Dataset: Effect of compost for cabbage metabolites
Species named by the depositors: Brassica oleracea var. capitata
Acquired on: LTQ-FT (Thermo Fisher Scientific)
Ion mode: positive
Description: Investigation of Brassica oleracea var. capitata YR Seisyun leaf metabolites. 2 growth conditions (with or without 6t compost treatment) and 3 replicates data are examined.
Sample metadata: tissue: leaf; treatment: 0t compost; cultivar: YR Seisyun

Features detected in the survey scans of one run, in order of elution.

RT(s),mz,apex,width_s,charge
2868,309.997,2.5e4,13,-
2868,556.173,2.0e4,169,-
2868,189.015,1.7e4,31,-
2868,310.310,1.6e4,18,-
2868,610.296,1.2e4,15,-
2868,363.170,1.2e4,10,-
2868,1122.642,1.1e4,32,-
2868,1139.738,1.1e4,15,-
2868,1125.759,9.4e3,33,-
2868,1118.764,8.9e3,13,-
2870,308.000,2.7e4,22,-
2870,555.175,2.3e4,142,-
2870,840.548,2.1e4,12,-
2870,376.021,1.8e4,30,-
2870,1125.610,1.6e4,111,-
2870,377.046,1.1e4,33,-
2870,188.021,1.0e4,22,-
2872,698.448,2.0e4,20,-
2872,663.410,1.4e4,17,-
2875,714.507,2.6e4,62,1
2875,1002.600,1.6e4,15,-
2877,310.310,2.7e4,10,-
2877,380.040,2.3e4,22,-
2877,235.165,2.0e4,10,-
2877,1121.640,1.2e4,27,-
2878,726.377,2.0e4,23,-
2880,188.019,2.8e4,15,-
2880,380.022,2.5e4,313,-
2880,353.268,2.4e4,10,-
2880,189.015,1.8e4,22,-
2882,539.621,1.3e4,20,-
2882,497.111,1.1e4,30,-
2882,1104.706,1.1e4,41,-
2882,811.905,1.1e4,10,-
2882,694.452,1.0e4,15,-
2882,1121.733,7.9e3,8,-
2883,1123.715,4.8e4,32,-
2883,710.447,4.4e4,13,1
2883,715.403,1.9e4,8,-
2883,986.605,1.7e4,31,-
2883,716.552,1.0e4,20,-
2883,833.520,8.7e3,8,-
2885,693.421,4.9e4,15,1
2885,811.920,2.4e4,32,-
2885,359.741,1.6e4,10,-
2885,561.818,1.6e4,49,2
2885,249.206,1.1e4,18,-
2885,223.538,1.0e4,25,-
2887,117.590,1.6e4,70,-
2887,235.186,1.2e4,114,-
2888,760.594,1.8e4,48,-
2888,1102.615,1.2e4,22,-
2888,1002.601,1.2e4,10,-
2888,359.751,1.1e4,12,-
2890,327.271,3.1e4,26,-
2890,1118.764,1.3e4,17,-
2892,376.021,2.0e4,10,-
2892,1101.634,1.7e4,28,-
2893,1124.721,3.3e4,57,-
2893,309.997,2.9e4,24,-
2893,651.410,1.8e4,24,-
2893,378.049,9.5e3,61,-
2893,810.499,8.6e3,14,-
2895,686.448,3.1e4,31,-
2895,117.590,1.3e4,81,-
2895,810.939,1.1e4,24,-
2895,1140.585,1.0e4,19,-
2895,1123.795,8.5e3,47,-
2895,705.449,8.2e3,11,-
2897,308.000,3.2e4,10,-
2897,811.921,2.0e4,18,-
2897,189.018,1.7e4,35,-
2897,1125.763,8.7e3,12,-
2899,640.288,9.3e3,14,-
2900,266.232,2.0e4,14,-
2900,818.916,1.2e4,11,-
2900,304.636,9.8e3,119,-
2902,377.032,2.1e4,103,-
2902,727.348,1.2e4,58,-
2902,405.196,9.8e3,11,-
2904,376.022,2.2e4,30,-
2904,376.051,8.3e3,72,-
2906,345.282,1.7e4,60,-
2906,463.131,1.4e4,28,-
2906,703.213,8.7e3,17,-
2907,327.271,3.0e4,11,-
2907,266.232,2.0e4,9,-
2907,304.645,8.2e3,31,-
2909,381.035,4.1e4,21,1
2909,1325.845,1.6e4,43,-
2909,540.593,1.3e4,23,-
2909,358.278,1.1e4,40,-
2909,223.534,1.1e4,18,-
2911,309.997,2.8e4,18,-
2911,189.015,1.6e4,64,-
2911,1127.691,1.1e4,28,-
2913,716.535,4.6e4,49,1
2913,716.553,3.8e4,31,1
2913,1219.780,1.8e4,52,-
2913,579.366,1.5e4,33,-
2913,1121.734,1.3e4,26,-
2913,1119.766,1.1e4,18,-
2913,487.298,7.8e3,14,-
2914,469.354,2.8e4,10,-
2914,541.281,2.4e4,42,-
2914,304.641,2.0e4,104,-
2914,358.285,1.4e4,45,-
2914,783.575,9.6e3,23,-
2914,1140.699,8.6e3,42,-
2916,235.165,2.2e4,23,-
2916,551.853,1.6e4,51,-
2916,1432.128,1.4e4,47,-
2916,1168.699,1.2e4,14,-
2918,698.448,2.9e4,23,1
2918,838.532,1.8e4,12,-
2920,693.421,3.3e4,10,-
2920,710.448,2.6e4,12,-
2920,608.268,1.1e4,26,-
2920,757.558,1.1e4,14,-
2920,695.465,1.0e4,28,-
2920,561.852,9.7e3,16,-
2920,540.929,8.4e3,12,-
2921,718.574,3.4e4,57,-
2921,738.550,2.2e4,56,1
2921,117.589,1.7e4,31,-
2921,561.818,1.6e4,46,-
2923,327.271,2.7e4,17,-
2923,1324.841,2.3e4,47,-
2923,725.495,1.2e4,21,-
2923,1085.694,1.1e4,9,-
2923,358.275,1.1e4,52,-
2923,1140.576,9.9e3,40,-
2925,266.232,2.5e4,41,-
2925,628.171,8.9e3,112,-
2928,810.939,8.0e3,19,-
2930,1095.573,1.3e4,14,-
2930,1119.644,1.3e4,26,-
2930,345.282,9.6e3,7,-
2932,540.594,7.9e3,34,-
2934,188.019,3.0e4,47,-
2934,188.017,2.5e4,82,-
2934,562.319,9.8e3,11,-
2934,487.296,8.2e3,19,-
2935,382.029,3.7e4,165,-
2935,345.281,1.3e4,7,-
2935,1168.198,9.8e3,24,-
2937,189.018,1.8e4,49,-
2937,812.517,1.4e4,16,-
2937,1118.794,8.3e3,19,-
2939,1124.722,3.3e4,10,-
2939,1065.638,2.5e4,107,-
2939,783.574,1.3e4,36,-
2939,640.287,1.2e4,5,-
2939,717.544,8.6e3,24,-
2940,188.019,3.0e4,19,-
2940,235.165,2.4e4,5,-
2940,555.175,2.1e4,25,-
2940,1118.764,1.1e4,14,-
2942,623.287,2.2e4,29,-
2942,376.021,1.8e4,10,-
2942,608.268,1.4e4,15,-
2942,377.046,1.2e4,26,-
2942,610.307,8.9e3,57,-
2942,810.955,8.4e3,12,-
2942,812.421,7.8e3,25,-
2944,1139.697,1.2e4,15,-
2944,311.994,1.1e4,28,-
2944,223.535,1.1e4,12,-
2944,715.455,9.1e3,21,-
2946,309.997,2.9e4,31,-
2946,378.018,1.7e4,17,-
2946,984.591,1.4e4,7,-
2946,818.915,1.1e4,41,-
2947,235.165,2.2e4,17,-
2947,189.020,8.8e3,28,-
2949,117.589,1.6e4,80,-
2949,497.111,1.4e4,10,-
2949,237.187,1.1e4,17,-
2951,716.526,2.1e4,34,-
2951,608.393,1.2e4,23,-
2952,1140.584,9.7e3,23,-
2954,188.017,2.6e4,46,-
2954,1127.692,1.0e4,29,-
2954,716.585,8.8e3,15,-
2956,541.281,2.5e4,41,-
2956,327.271,2.4e4,45,-
2956,897.628,1.1e4,23,-
2957,756.490,1.2e4,6,-
2957,579.366,8.9e3,9,-
2959,782.570,2.7e4,73,-
2959,569.829,7.9e3,13,-
2960,188.019,2.9e4,24,-
2960,376.021,1.5e4,8,-
2960,378.018,1.4e4,13,-
2960,1060.681,1.1e4,24,-
2960,695.465,9.8e3,18,-
2960,1125.760,9.6e3,49,-
2962,381.035,4.7e4,21,1
2962,235.165,2.7e4,6,-
2962,818.413,1.7e4,28,1
